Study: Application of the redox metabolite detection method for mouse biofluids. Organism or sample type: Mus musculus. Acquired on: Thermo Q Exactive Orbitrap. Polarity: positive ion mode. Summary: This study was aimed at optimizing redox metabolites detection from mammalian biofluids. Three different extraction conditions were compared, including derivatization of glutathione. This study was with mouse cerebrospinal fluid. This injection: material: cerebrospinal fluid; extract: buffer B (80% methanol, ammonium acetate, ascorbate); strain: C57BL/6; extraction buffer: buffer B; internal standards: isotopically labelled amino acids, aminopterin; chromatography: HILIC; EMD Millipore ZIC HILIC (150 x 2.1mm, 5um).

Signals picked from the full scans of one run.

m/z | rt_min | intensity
180.086 | 15.34 | 1.6e4
136.076 | 15.36 | 2.0e4
476.198 | 15.36 | 1.7e4
375.925 | 15.36 | 1.6e4
161.092 | 15.36 | 1.5e4
400.856 | 15.39 | 1.7e4
156.077 | 15.39 | 1.6e4
239.127 | 15.39 | 1.6e4
133.101 | 15.39 | 1.6e4
126.102 | 15.41 | 2.2e4
512.415 | 15.41 | 2.0e4
188.941 | 15.41 | 1.6e4
413.883 | 15.41 | 1.6e4
236.897 | 15.44 | 4.3e4
360.362 | 15.44 | 2.2e4
185.092 | 15.44 | 1.9e4
309.226 | 15.44 | 1.7e4
278.268 | 15.46 | 2.1e4
203.143 | 15.46 | 2.1e4
121.076 | 15.46 | 2.0e4
129.091 | 15.46 | 1.8e4
125.060 | 15.46 | 1.7e4
120.089 | 15.46 | 1.7e4
172.141 | 15.46 | 1.6e4
288.253 | 15.46 | 1.5e4
405.299 | 15.49 | 2.3e4
212.986 | 15.49 | 2.1e4
570.456 | 15.49 | 2.0e4
87.044 | 15.49 | 1.9e4
326.146 | 15.49 | 1.6e4
273.253 | 15.49 | 1.5e4
114.066 | 15.49 | 1.4e4
99.055 | 15.49 | 1.4e4
177.112 | 15.51 | 2.3e4
170.925 | 15.51 | 2.3e4
708.486 | 15.51 | 1.9e4
300.201 | 15.51 | 1.9e4
472.339 | 15.51 | 1.8e4
178.122 | 15.54 | 3.1e4
125.038 | 15.54 | 2.7e4
218.936 | 15.54 | 1.8e4
336.310 | 15.54 | 1.7e4
327.252 | 15.54 | 1.7e4
417.237 | 15.54 | 1.7e4
312.167 | 15.54 | 1.6e4
556.440 | 15.54 | 1.5e4
159.065 | 15.57 | 2.6e4
79.021 | 15.57 | 2.1e4
211.952 | 15.57 | 1.9e4
137.096 | 15.57 | 1.8e4
155.154 | 15.57 | 1.6e4
144.102 | 15.59 | 1.8e4
127.123 | 15.59 | 1.4e4
141.102 | 15.62 | 1.9e4
221.074 | 15.62 | 1.7e4
614.482 | 15.62 | 1.6e4
292.908 | 15.64 | 1.7e4
118.123 | 15.67 | 1.6e4
98.096 | 15.67 | 1.6e4
220.133 | 15.69 | 2.8e4
127.050 | 15.69 | 2.1e4
159.157 | 15.69 | 2.0e4
309.227 | 15.69 | 1.7e4
166.123 | 15.69 | 1.7e4
252.123 | 15.72 | 2.6e4
137.071 | 15.72 | 2.5e4
284.149 | 15.72 | 2.2e4
493.349 | 15.72 | 2.0e4
164.128 | 15.72 | 1.9e4
136.076 | 15.72 | 1.7e4
184.133 | 15.72 | 1.6e4
124.112 | 15.74 | 2.6e4
223.096 | 15.74 | 2.0e4
84.044 | 15.77 | 1.8e4
480.233 | 15.77 | 1.5e4
759.220 | 15.79 | 2.3e4
462.295 | 15.79 | 1.5e4
438.378 | 15.82 | 3.1e4
109.101 | 15.82 | 2.9e4
126.066 | 15.82 | 2.4e4
686.199 | 15.82 | 2.4e4
195.138 | 15.82 | 2.4e4
183.138 | 15.82 | 2.3e4
125.038 | 15.82 | 2.2e4
113.071 | 15.82 | 1.9e4
358.979 | 15.82 | 1.6e4
98.984 | 15.84 | 3.2e4
277.179 | 15.84 | 2.7e4
262.143 | 15.84 | 1.7e4
137.025 | 15.84 | 1.5e4
400.253 | 15.84 | 1.4e4
188.129 | 15.87 | 2.5e4
156.077 | 15.87 | 2.0e4
163.112 | 15.87 | 1.8e4
154.050 | 15.87 | 1.8e4
201.160 | 15.87 | 1.6e4
168.149 | 15.87 | 1.4e4
151.075 | 15.89 | 2.3e4
164.136 | 15.89 | 2.1e4
200.128 | 15.89 | 1.6e4
449.366 | 15.92 | 2.8e4
317.149 | 15.92 | 2.5e4
572.487 | 15.92 | 1.9e4
362.210 | 15.92 | 1.9e4
285.199 | 15.92 | 1.9e4
300.201 | 15.92 | 1.8e4
215.164 | 15.94 | 2.7e4
472.339 | 15.94 | 2.0e4
191.128 | 15.94 | 1.8e4
313.175 | 15.94 | 1.7e4
334.872 | 15.94 | 1.5e4
117.102 | 15.97 | 2.0e4
103.955 | 15.97 | 1.7e4
305.268 | 15.97 | 1.7e4
215.973 | 15.97 | 1.6e4
350.326 | 15.99 | 2.7e4
460.268 | 15.99 | 2.3e4
254.175 | 15.99 | 2.0e4
230.175 | 15.99 | 1.9e4
121.076 | 15.99 | 1.9e4
139.087 | 15.99 | 1.7e4
165.139 | 15.99 | 1.6e4
180.087 | 15.99 | 1.5e4
140.082 | 15.99 | 1.5e4
278.247 | 15.99 | 1.5e4
126.103 | 15.99 | 1.4e4
145.170 | 16.02 | 3.8e4
424.362 | 16.02 | 1.9e4
358.979 | 16.02 | 1.9e4
91.054 | 16.02 | 1.9e4
190.050 | 16.02 | 1.7e4
112.095 | 16.04 | 2.0e4
155.154 | 16.04 | 2.0e4
309.226 | 16.04 | 1.5e4
166.134 | 16.04 | 1.5e4
120.089 | 16.07 | 1.9e4
499.204 | 16.07 | 1.8e4
417.237 | 16.07 | 1.7e4
175.112 | 16.09 | 2.2e4
412.849 | 16.09 | 1.7e4
359.921 | 16.09 | 1.6e4
166.122 | 16.09 | 1.5e4
340.267 | 16.12 | 4.0e4
374.062 | 16.12 | 3.6e4
570.456 | 16.12 | 2.4e4
237.169 | 16.12 | 2.2e4
170.165 | 16.12 | 2.2e4
164.107 | 16.12 | 1.7e4
247.226 | 16.12 | 1.6e4
512.415 | 16.12 | 1.5e4
278.268 | 16.14 | 1.8e4
234.134 | 16.14 | 1.7e4
157.028 | 16.14 | 1.4e4
153.102 | 16.14 | 1.4e4
125.038 | 16.17 | 3.0e4
172.097 | 16.17 | 2.7e4
180.044 | 16.17 | 1.9e4
251.070 | 16.19 | 2.1e4
288.195 | 16.19 | 1.9e4
335.944 | 16.19 | 1.9e4
240.096 | 16.19 | 1.9e4
279.180 | 16.19 | 1.8e4
225.196 | 16.22 | 2.5e4
686.200 | 16.22 | 1.7e4
116.002 | 16.22 | 1.6e4
139.050 | 16.24 | 4.9e4
138.103 | 16.24 | 1.8e4
390.877 | 16.24 | 1.8e4
223.169 | 16.24 | 1.5e4
98.984 | 16.27 | 3.7e4
352.971 | 16.27 | 1.6e4
468.389 | 16.29 | 2.7e4
146.165 | 16.29 | 2.4e4
376.899 | 16.29 | 2.2e4
334.872 | 16.29 | 1.7e4
182.023 | 16.29 | 1.4e4
155.070 | 16.29 | 1.4e4
141.066 | 16.32 | 2.4e4
144.102 | 16.32 | 2.0e4
239.128 | 16.32 | 1.8e4
556.440 | 16.32 | 1.7e4
155.047 | 16.32 | 1.5e4
188.941 | 16.32 | 1.5e4
184.133 | 16.32 | 1.4e4
113.071 | 16.34 | 1.8e4
221.074 | 16.34 | 1.5e4
580.322 | 16.37 | 4.0e4
142.086 | 16.37 | 2.8e4
170.117 | 16.37 | 2.8e4
244.190 | 16.37 | 2.4e4
460.268 | 16.37 | 2.3e4
230.175 | 16.37 | 2.0e4
126.128 | 16.37 | 2.0e4
84.044 | 16.37 | 2.0e4
405.299 | 16.37 | 2.0e4
129.066 | 16.37 | 1.9e4
284.149 | 16.37 | 1.8e4
112.039 | 16.37 | 1.6e4
74.113 | 16.37 | 1.4e4
304.936 | 16.39 | 2.0e4
118.123 | 16.39 | 1.9e4
187.096 | 16.39 | 1.6e4
174.112 | 16.39 | 1.6e4
400.253 | 16.39 | 1.5e4
173.117 | 16.42 | 1.9e4
201.160 | 16.42 | 1.7e4
165.139 | 16.42 | 1.6e4
141.102 | 16.42 | 1.5e4
358.979 | 16.42 | 1.5e4
372.065 | 16.45 | 2.9e4
254.175 | 16.45 | 2.2e4
143.118 | 16.45 | 2.1e4
147.076 | 16.45 | 1.8e4
170.925 | 16.45 | 1.7e4
98.096 | 16.45 | 1.7e4
166.086 | 16.45 | 1.5e4
200.201 | 16.45 | 1.4e4
98.984 | 16.47 | 3.5e4
394.352 | 16.47 | 2.4e4
193.134 | 16.47 | 1.6e4
151.075 | 16.50 | 2.3e4
326.146 | 16.50 | 1.9e4
126.103 | 16.50 | 1.9e4
154.123 | 16.50 | 1.8e4
262.165 | 16.50 | 1.4e4
250.891 | 16.50 | 1.4e4
220.919 | 16.52 | 2.4e4
415.211 | 16.52 | 2.2e4
213.185 | 16.52 | 1.9e4
121.076 | 16.52 | 1.9e4
121.101 | 16.52 | 1.9e4
309.227 | 16.55 | 1.9e4
170.165 | 16.55 | 1.7e4
539.164 | 16.55 | 1.6e4
157.170 | 16.55 | 1.5e4
437.344 | 16.55 | 1.4e4
457.157 | 16.57 | 2.9e4
278.268 | 16.57 | 2.0e4
116.002 | 16.57 | 1.7e4
116.016 | 16.60 | 1.9e4
340.915 | 16.60 | 1.9e4
210.112 | 16.60 | 1.7e4
156.102 | 16.62 | 2.5e4
280.162 | 16.62 | 2.1e4
180.044 | 16.62 | 2.0e4
499.204 | 16.62 | 1.8e4
184.133 | 16.65 | 1.8e4
154.050 | 16.65 | 1.8e4
159.100 | 16.65 | 1.7e4
254.175 | 16.65 | 1.6e4
129.139 | 16.65 | 1.4e4
100.024 | 16.67 | 3.1e4
400.883 | 16.67 | 2.4e4
164.930 | 16.70 | 2.0e4
129.091 | 16.70 | 1.7e4
155.982 | 16.70 | 1.7e4
136.112 | 16.72 | 1.6e4
266.914 | 16.75 | 2.0e4
370.981 | 16.75 | 1.7e4
172.141 | 16.75 | 1.6e4
256.933 | 16.75 | 1.4e4
183.138 | 16.77 | 2.5e4
425.286 | 16.77 | 1.8e4
340.881 | 16.77 | 1.7e4
137.071 | 16.77 | 1.7e4
171.959 | 16.77 | 1.6e4
244.190 | 16.80 | 2.4e4
143.081 | 16.80 | 2.1e4
91.054 | 16.80 | 1.5e4
288.195 | 16.80 | 1.4e4
98.984 | 16.82 | 3.1e4
686.199 | 16.82 | 1.6e4
352.920 | 16.85 | 4.1e4
173.117 | 16.85 | 1.8e4
304.936 | 16.85 | 1.7e4
182.024 | 16.85 | 1.7e4
227.200 | 16.85 | 1.7e4
208.133 | 16.85 | 1.5e4
418.892 | 16.87 | 2.7e4
133.101 | 16.87 | 1.9e4
262.165 | 16.87 | 1.6e4
127.123 | 16.87 | 1.5e4
142.948 | 16.87 | 1.5e4
148.025 | 16.90 | 2.7e4
177.112 | 16.90 | 1.7e4
136.076 | 16.90 | 1.7e4
74.098 | 16.92 | 3.2e4
117.139 | 16.92 | 2.3e4
193.159 | 16.92 | 1.9e4
196.126 | 16.92 | 1.8e4
312.899 | 16.92 | 1.7e4
201.160 | 16.92 | 1.6e4
125.038 | 16.95 | 2.7e4
87.044 | 16.95 | 2.2e4
137.096 | 16.95 | 2.0e4
570.456 | 16.95 | 1.7e4
124.076 | 16.95 | 1.5e4
108.044 | 16.95 | 1.5e4
165.091 | 16.95 | 1.4e4
251.046 | 16.97 | 2.1e4
129.066 | 16.97 | 1.9e4
152.107 | 16.97 | 1.8e4
99.055 | 16.97 | 1.4e4
112.039 | 17.00 | 2.6e4
252.123 | 17.00 | 2.5e4
376.900 | 17.00 | 1.6e4
152.071 | 17.00 | 1.5e4
145.122 | 17.00 | 1.4e4
359.921 | 17.02 | 2.2e4
125.038 | 17.02 | 2.2e4
117.102 | 17.02 | 1.8e4
203.143 | 17.05 | 2.1e4
230.175 | 17.05 | 2.0e4
335.906 | 17.07 | 2.4e4
212.164 | 17.07 | 2.3e4
489.397 | 17.07 | 1.8e4
141.102 | 17.07 | 1.8e4
266.914 | 17.07 | 1.6e4
362.209 | 17.07 | 1.6e4
200.128 | 17.07 | 1.5e4
164.128 | 17.07 | 1.4e4
131.107 | 17.07 | 1.4e4
189.148 | 17.10 | 2.0e4
215.973 | 17.10 | 1.7e4
235.154 | 17.10 | 1.6e4
197.117 | 17.10 | 1.6e4
163.112 | 17.12 | 2.0e4
141.066 | 17.12 | 1.9e4
210.112 | 17.12 | 1.8e4
297.925 | 17.12 | 1.8e4
191.128 | 17.12 | 1.7e4
137.025 | 17.12 | 1.6e4
708.487 | 17.12 | 1.5e4
74.098 | 17.15 | 3.8e4
213.185 | 17.15 | 2.1e4
460.268 | 17.15 | 2.0e4
230.139 | 17.15 | 1.8e4
614.482 | 17.15 | 1.4e4
251.070 | 17.17 | 2.3e4
126.066 | 17.17 | 2.0e4
139.087 | 17.17 | 1.8e4
439.219 | 17.17 | 1.6e4
373.945 | 17.17 | 1.4e4
213.148 | 17.20 | 1.6e4
208.133 | 17.20 | 1.4e4
157.086 | 17.22 | 2.2e4
247.226 | 17.22 | 2.1e4
209.165 | 17.22 | 1.9e4
195.983 | 17.22 | 1.8e4
155.154 | 17.22 | 1.7e4
240.096 | 17.22 | 1.7e4
100.039 | 17.22 | 1.6e4
256.175 | 17.22 | 1.5e4
129.091 | 17.25 | 1.9e4
550.216 | 17.25 | 1.8e4
112.095 | 17.25 | 1.6e4
221.138 | 17.25 | 1.5e4
278.268 | 17.27 | 2.7e4
129.102 | 17.27 | 2.5e4
159.065 | 17.27 | 2.3e4
314.146 | 17.27 | 2.1e4
408.272 | 17.27 | 1.9e4
127.050 | 17.27 | 1.8e4
166.064 | 17.27 | 1.7e4
223.096 | 17.30 | 2.3e4
136.076 | 17.30 | 1.6e4
375.937 | 17.32 | 6.1e4
346.981 | 17.32 | 4.0e4
166.046 | 17.32 | 2.0e4
84.044 | 17.32 | 1.9e4
142.948 | 17.32 | 1.4e4
222.112 | 17.35 | 2.5e4
340.915 | 17.35 | 2.2e4
273.253 | 17.35 | 1.9e4
152.071 | 17.35 | 1.6e4
133.101 | 17.35 | 1.5e4
298.959 | 17.35 | 1.4e4
376.899 | 17.38 | 1.9e4
460.269 | 17.38 | 1.8e4
285.200 | 17.38 | 1.7e4
352.909 | 17.38 | 1.7e4
305.268 | 17.38 | 1.4e4
140.082 | 17.38 | 1.4e4
153.102 | 17.40 | 1.6e4
413.883 | 17.43 | 2.5e4
164.136 | 17.43 | 1.9e4
476.394 | 17.43 | 1.7e4
174.112 | 17.43 | 1.6e4
438.840 | 17.45 | 3.5e4
189.148 | 17.45 | 2.3e4
412.849 | 17.45 | 2.2e4
760.218 | 17.45 | 1.8e4
191.128 | 17.45 | 1.8e4
254.175 | 17.45 | 1.5e4
116.016 | 17.45 | 1.4e4
152.107 | 17.45 | 1.4e4
517.428 | 17.48 | 2.2e4
125.038 | 17.48 | 2.1e4
327.077 | 17.48 | 1.8e4
210.112 | 17.48 | 1.7e4
